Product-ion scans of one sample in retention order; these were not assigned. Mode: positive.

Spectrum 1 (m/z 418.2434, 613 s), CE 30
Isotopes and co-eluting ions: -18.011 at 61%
    61.8941,865
    70.8245,790
    83.8745,999
    84.1813,967
    123.5288,901

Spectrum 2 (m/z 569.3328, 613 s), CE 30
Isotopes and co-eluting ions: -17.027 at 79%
    65.6126,905
    67.2867,833
    97.2312,801
    115.1949,811
    323.0645,999
    372.2490,961

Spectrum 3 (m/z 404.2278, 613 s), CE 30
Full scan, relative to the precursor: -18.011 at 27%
    56.0703,947
    88.0815,940
    152.9542,862
    199.0945,999

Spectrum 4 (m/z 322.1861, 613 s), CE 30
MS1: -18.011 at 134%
    128.1650,993
    260.9585,999
    275.8395,929
    301.2507,897

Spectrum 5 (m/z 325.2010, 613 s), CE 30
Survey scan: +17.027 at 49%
    55.2503,906
    73.7109,931
    86.0678,860
    90.9879,922
    148.6573,999
    156.1039,848
    278.6125,939

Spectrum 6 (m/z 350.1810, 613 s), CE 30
    58.0527,999
    60.0351,964

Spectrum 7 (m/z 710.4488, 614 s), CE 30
    84.9254,852
    177.9208,859
    389.7513,905
    437.6833,967
    466.2124,943
    536.8083,969
    663.0085,999

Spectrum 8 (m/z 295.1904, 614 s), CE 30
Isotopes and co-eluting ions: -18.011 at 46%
    54.5035,885
    54.6494,829
    56.7022,915
    72.5556,901
    74.8996,862
    100.6688,964
    118.0173,999
    121.0387,823
    130.7012,984

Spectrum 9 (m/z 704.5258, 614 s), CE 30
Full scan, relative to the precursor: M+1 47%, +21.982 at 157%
    170.0589,319
    184.0736,813
    240.9637,248
    300.6792,241
    330.7741,217
    451.5238,224
    535.4764,999

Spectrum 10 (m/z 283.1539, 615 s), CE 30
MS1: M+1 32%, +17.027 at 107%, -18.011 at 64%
    60.5431,962
    70.3935,999

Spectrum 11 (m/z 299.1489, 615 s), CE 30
    58.1572,829
    61.7419,999
    154.3445,746

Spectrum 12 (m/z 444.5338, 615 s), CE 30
    56.8998,891
    134.1223,999
    263.7627,856
    390.1938,816

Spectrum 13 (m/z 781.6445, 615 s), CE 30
    86.0963,34
    184.0733,999

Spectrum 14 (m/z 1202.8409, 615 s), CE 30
    162.0195,114
    184.0733,999
    238.2986,122
    334.1195,139
    474.5605,148
    542.1678,133
    633.4866,195
    757.4822,158
    816.5618,143
    892.8680,138

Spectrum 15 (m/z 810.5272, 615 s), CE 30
    86.0962,42
    124.9996,24
    184.0733,999
    185.0765,196
    186.0776,60

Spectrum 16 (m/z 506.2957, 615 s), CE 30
    57.7395,999
    58.7587,847
    147.6020,862
    172.0641,808
    227.7193,879
    316.9638,921
    344.6356,838
    392.1253,848

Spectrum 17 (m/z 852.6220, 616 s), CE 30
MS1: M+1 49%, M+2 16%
    184.0732,999
    794.5723,64

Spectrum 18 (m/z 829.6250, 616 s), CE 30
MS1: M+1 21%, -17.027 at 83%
    146.9815,692
    184.0731,823
    185.0766,101
    466.9486,48
    625.5177,203
    631.8438,50
    647.5004,999
    771.4917,263

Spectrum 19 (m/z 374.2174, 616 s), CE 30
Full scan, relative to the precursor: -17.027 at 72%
    64.0435,969
    68.9287,933
    83.9568,999
    305.7767,893

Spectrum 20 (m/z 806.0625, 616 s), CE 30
    86.0962,56
    124.9997,30
    146.9819,67
    184.0732,999
    622.4869,55
    623.4951,20

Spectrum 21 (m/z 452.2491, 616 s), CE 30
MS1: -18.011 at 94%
    54.9947,896
    56.4111,942
    58.4930,941
    58.5958,928
    62.8601,952
    70.3736,914
    73.4234,973
    247.1032,944
    442.1374,999

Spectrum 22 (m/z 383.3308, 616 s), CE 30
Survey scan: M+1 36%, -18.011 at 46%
    52.4111,210
    63.1522,235
    71.1080,220
    95.9934,212
    383.3292,999

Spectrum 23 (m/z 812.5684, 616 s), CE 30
    86.0964,82
    106.8945,23
    125.0004,50
    127.0036,25
    146.9820,48
    184.0731,999
    185.0764,386
    186.0773,264
    187.0802,45
    245.1554,23
    333.2443,24
    647.5073,38

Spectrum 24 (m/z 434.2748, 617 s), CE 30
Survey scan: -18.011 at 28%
    82.6431,977
    92.9355,942
    95.9583,999
    180.2424,951
    283.3719,868

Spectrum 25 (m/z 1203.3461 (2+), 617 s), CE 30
    184.0739,999
    475.7921,155
    616.8617,173
    633.4821,286
    816.5494,203
    871.3446,208

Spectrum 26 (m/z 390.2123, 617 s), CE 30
    148.0025,188
    149.0236,999
    292.7408,205
    334.0804,186

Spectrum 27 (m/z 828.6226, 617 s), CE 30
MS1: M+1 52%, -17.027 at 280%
    184.0523,49
    184.0730,999
    185.0754,28
    322.7291,22
    466.6909,26
    770.5728,53

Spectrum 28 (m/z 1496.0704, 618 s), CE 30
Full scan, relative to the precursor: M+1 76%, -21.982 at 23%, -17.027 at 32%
    184.0731,999
    201.8361,31
    229.8762,28
    794.5734,37

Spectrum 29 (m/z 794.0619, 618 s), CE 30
    86.0963,27
    184.0734,999

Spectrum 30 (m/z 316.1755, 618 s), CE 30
    74.2803,999
    228.6924,980
    286.1545,876

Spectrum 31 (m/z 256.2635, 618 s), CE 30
    58.7087,176
    60.3835,152
    92.9451,172
    188.4857,163
    256.2627,999

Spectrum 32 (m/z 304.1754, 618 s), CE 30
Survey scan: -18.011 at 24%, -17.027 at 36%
    50.1081,845
    52.4302,840
    59.3570,942
    101.8506,890
    218.4383,999
    251.1438,886

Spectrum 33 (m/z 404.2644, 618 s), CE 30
    52.3488,998
    65.7017,935
    68.3498,907
    81.1810,901
    99.6451,880
    106.1779,986
    133.0589,965
    187.6378,912
    215.2128,999
    284.1180,998

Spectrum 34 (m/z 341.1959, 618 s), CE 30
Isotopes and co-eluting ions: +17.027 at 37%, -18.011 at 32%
    63.0098,875
    109.3270,996
    158.2804,975
    165.8153,999

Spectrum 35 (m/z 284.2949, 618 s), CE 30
    50.7304,350
    69.3075,380
    272.8146,346
    284.2941,999

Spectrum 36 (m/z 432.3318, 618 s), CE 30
    74.0601,836
    75.9787,775
    382.8979,999
    408.1161,954

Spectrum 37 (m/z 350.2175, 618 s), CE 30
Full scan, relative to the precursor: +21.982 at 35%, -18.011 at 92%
    54.2524,908
    59.8931,949
    86.6262,983
    97.6389,975
    183.1585,999

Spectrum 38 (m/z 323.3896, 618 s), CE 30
    147.0858,935
    227.5604,999

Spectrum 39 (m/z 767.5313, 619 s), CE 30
    93.0700,313
    146.9821,588
    184.0737,999
    314.8176,304
    345.1980,311
    413.9314,296
    466.1360,312
    599.5065,911
    626.5133,590

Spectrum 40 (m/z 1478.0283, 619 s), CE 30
    169.1352,150
    184.0737,999
    353.1383,170
    1207.4868,206

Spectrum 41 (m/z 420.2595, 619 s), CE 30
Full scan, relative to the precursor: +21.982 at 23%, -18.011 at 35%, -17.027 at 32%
    67.3346,949
    166.9151,999
    200.2748,737
    274.9239,813

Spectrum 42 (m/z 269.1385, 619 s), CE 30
    79.6954,999
    82.1811,993
    138.7216,864
    179.8652,862
    228.7811,853

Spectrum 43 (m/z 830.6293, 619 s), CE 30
    93.0697,24
    95.0852,21
    146.9817,904
    184.0732,148
    467.2555,22
    625.5192,225
    626.5249,36
    647.5009,999
    648.5048,149
    771.4937,317
    772.4895,51

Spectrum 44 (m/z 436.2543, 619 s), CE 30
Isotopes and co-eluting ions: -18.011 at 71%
    149.0234,999
    165.8466,674
    337.2741,585
    345.3055,602

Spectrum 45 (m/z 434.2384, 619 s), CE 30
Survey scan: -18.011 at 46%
    67.6931,999
    227.6978,913
    241.5076,883
    322.8536,880

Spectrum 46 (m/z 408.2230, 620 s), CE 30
    54.1537,724
    62.1298,999
    64.3491,770
    85.5232,848
    94.5062,673
    131.4700,788
    156.8316,719
    167.9135,720
    221.1413,689

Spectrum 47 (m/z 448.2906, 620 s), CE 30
    51.8351,519
    52.3947,549
    78.9725,649
    88.1118,999
    101.3847,627
    111.6291,729
    416.8058,600

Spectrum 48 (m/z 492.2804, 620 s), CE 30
    74.2258,999
    74.9510,917
    79.1127,874
    89.8279,928
    112.0869,920

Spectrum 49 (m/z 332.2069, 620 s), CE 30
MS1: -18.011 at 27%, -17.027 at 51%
    67.0782,938
    69.8259,999
    218.4157,965
    300.3380,891
    305.9809,951

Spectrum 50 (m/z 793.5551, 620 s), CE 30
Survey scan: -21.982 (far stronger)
    86.0963,39
    146.9816,30
    184.0733,999
    610.4861,23

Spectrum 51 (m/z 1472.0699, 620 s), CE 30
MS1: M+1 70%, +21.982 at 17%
    184.0524,57
    184.0731,999
    757.6396,30
    770.5712,87
    808.5845,34
    901.9280,26

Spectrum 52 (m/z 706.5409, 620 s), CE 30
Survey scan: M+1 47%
    76.6289,205
    120.7577,194
    184.0724,999

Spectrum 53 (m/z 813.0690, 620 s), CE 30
    86.0966,64
    124.9998,30
    146.9817,52
    184.0732,999
    185.0767,419
    186.0776,353
    187.0820,94
    226.9866,27
    339.2021,26
    520.8861,28
    591.1677,29

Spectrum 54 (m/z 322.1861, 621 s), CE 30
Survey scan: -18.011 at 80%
    74.6860,879
    86.7915,999
    91.6982,824
    109.4770,864

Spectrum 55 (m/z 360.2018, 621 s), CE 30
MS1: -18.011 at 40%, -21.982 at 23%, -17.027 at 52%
    61.0295,992
    92.9428,858
    150.9533,999
    246.1422,848

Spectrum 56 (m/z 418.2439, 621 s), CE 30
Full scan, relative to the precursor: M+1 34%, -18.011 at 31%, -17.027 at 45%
    57.7813,801
    58.7102,767
    63.2868,805
    66.1688,928
    71.6778,810
    71.8722,852
    82.6362,813
    87.4813,742
    218.6688,977
    272.7613,942
    413.8739,999

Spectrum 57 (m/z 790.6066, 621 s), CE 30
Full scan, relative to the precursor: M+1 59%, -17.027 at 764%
    83.5583,90
    124.0249,81
    132.6232,81
    133.0862,121
    178.7244,86
    184.0733,999
    235.3386,86

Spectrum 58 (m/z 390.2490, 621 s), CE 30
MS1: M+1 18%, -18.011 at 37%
    90.4811,166
    126.6337,147
    149.0233,999
    181.5324,151
    222.8332,162

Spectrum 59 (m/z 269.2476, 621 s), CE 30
    121.1015,848
    177.0309,999
    180.7960,910
    186.8618,797

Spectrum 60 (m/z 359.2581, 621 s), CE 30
    63.1531,999
    67.5938,749
    71.2494,766
    78.6996,744
    109.6735,868
    117.9007,844
    152.6444,846
    325.8756,762

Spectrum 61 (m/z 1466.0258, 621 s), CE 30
    184.0727,999
    339.2931,207
    561.4894,664
    623.5044,549
    705.6606,302

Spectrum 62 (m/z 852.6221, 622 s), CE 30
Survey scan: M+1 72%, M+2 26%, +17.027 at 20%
    184.0730,999
    607.8166,55
    622.0453,43
    794.5679,73

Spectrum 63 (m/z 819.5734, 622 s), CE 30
    86.0963,50
    124.9991,20
    184.0732,999

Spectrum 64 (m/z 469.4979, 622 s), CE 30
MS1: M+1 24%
    105.5549,999
    249.3806,649
    467.6741,790

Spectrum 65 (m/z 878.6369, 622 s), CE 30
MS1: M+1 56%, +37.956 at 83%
    168.8181,90
    184.0733,999
    477.1270,93
    515.4225,110
    625.8016,105
    745.3726,98
    820.5906,123

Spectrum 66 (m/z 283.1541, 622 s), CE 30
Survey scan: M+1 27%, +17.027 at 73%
    168.4978,837
    190.6319,999

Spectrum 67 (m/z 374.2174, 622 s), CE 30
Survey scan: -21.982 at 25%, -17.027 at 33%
    113.0593,880
    280.7850,917
    281.0368,999
    309.9000,861

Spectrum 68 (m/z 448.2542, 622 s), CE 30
    76.0494,839
    88.1128,999
    99.0439,961
    102.1273,880
    216.9581,878
    323.8077,936

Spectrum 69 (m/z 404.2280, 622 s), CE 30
    79.2363,999
    84.2017,893
    90.9992,862
    114.6932,828
    322.3542,899
    326.9850,999

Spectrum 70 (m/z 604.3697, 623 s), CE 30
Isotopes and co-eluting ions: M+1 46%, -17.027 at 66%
    71.7980,999
    197.9843,845
    348.7049,903

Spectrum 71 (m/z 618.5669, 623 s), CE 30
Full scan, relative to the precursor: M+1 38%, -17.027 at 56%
    354.0092,864
    373.3722,875
    559.6105,831
    567.5656,999

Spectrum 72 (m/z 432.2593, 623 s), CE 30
    65.8632,930
    75.5475,965
    110.5604,920
    152.8067,999

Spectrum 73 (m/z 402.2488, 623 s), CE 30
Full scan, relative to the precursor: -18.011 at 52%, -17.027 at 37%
    72.8892,875
    73.5624,769
    88.1120,999
    105.5696,848
    221.0082,947
    227.4078,842

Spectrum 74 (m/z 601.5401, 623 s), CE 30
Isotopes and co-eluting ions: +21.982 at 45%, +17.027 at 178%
    178.3224,911
    495.9589,930
    498.8183,999

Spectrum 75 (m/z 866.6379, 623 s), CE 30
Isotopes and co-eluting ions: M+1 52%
    184.0732,999
    808.5859,59

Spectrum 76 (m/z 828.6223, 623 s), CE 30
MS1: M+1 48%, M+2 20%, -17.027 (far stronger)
    184.0732,999
    202.0446,56
    372.1032,52
    573.2180,55

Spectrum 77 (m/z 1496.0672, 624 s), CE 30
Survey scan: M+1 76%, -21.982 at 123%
    184.0735,999
    287.5597,57

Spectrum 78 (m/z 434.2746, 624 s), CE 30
    71.5592,918
    92.9832,999
    107.6774,880
    370.3967,821

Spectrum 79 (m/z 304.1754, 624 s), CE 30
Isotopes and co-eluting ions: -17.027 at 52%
    84.4307,927
    94.3895,969
    97.3499,826
    111.4982,983
    301.3358,999

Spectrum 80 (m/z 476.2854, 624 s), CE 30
    97.9200,894
    147.8757,919
    348.6552,999
    366.2538,946

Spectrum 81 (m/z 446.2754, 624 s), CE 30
    70.5085,947
    85.1963,888
    121.3814,865
    129.0520,945
    147.7120,988
    160.0985,982
    169.5210,999
    293.4550,974
    396.7746,986

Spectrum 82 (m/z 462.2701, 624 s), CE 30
    62.0014,829
    87.0644,902
    148.0043,999
    312.0680,868
    408.9901,990
    409.9670,924

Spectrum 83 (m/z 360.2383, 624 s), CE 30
    67.0567,999
    99.0446,944
    191.0088,926
    333.2984,988
    336.7989,867

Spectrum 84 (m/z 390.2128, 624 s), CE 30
    57.0740,212
    149.0232,999
    167.0338,249
    169.0874,252

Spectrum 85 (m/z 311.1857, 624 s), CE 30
    64.0240,890
    113.0477,999
    218.2054,970
    257.3140,983

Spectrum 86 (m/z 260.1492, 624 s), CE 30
    60.0102,908
    69.0370,906
    79.7112,999
    91.7383,759
    134.3865,920
    160.8894,754
    214.4786,783

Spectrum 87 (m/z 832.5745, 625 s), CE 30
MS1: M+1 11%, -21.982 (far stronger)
    87.0995,28
    146.9818,667
    147.9854,53
    148.9872,38
    184.0521,40
    184.0732,999
    626.5220,52
    627.5264,121
    647.5043,68
    648.5029,243
    649.5076,464
    772.4971,78
    773.5016,216
    832.5744,119

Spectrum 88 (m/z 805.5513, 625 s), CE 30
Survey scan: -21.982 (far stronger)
    86.0963,141
    146.9816,337
    184.0731,999
    235.0390,59
    589.5212,113
    600.5097,107
    621.4819,82
    622.4932,264
    746.4849,116
    805.5626,83

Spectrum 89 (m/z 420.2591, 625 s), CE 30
    71.0785,865
    86.5841,901
    87.8856,999
    103.4072,862
    113.0585,879
    223.7141,846
    277.5100,866

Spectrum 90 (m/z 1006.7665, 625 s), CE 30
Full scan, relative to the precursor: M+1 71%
    179.0228,176
    340.3205,794
    385.2719,266
    386.8463,186
    1006.7720,999

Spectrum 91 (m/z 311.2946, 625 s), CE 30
    53.0750,930
    54.1770,981
    95.8670,999
    96.5616,883
    121.2458,939
    239.0649,888

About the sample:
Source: Caenorhabditis elegans
MS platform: Thermo Orbitrap ID-X Tribrid
Study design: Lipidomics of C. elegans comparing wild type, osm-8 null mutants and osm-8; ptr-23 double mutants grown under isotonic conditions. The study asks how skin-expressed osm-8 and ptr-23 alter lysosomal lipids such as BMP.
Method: positive mode lipidomics, C18
Time: day 1 adult
Medium: NGM plates with OP50, 51 mM NaCl
Genotype: wild type
Material: whole worms (day 1 adults)
Dataset: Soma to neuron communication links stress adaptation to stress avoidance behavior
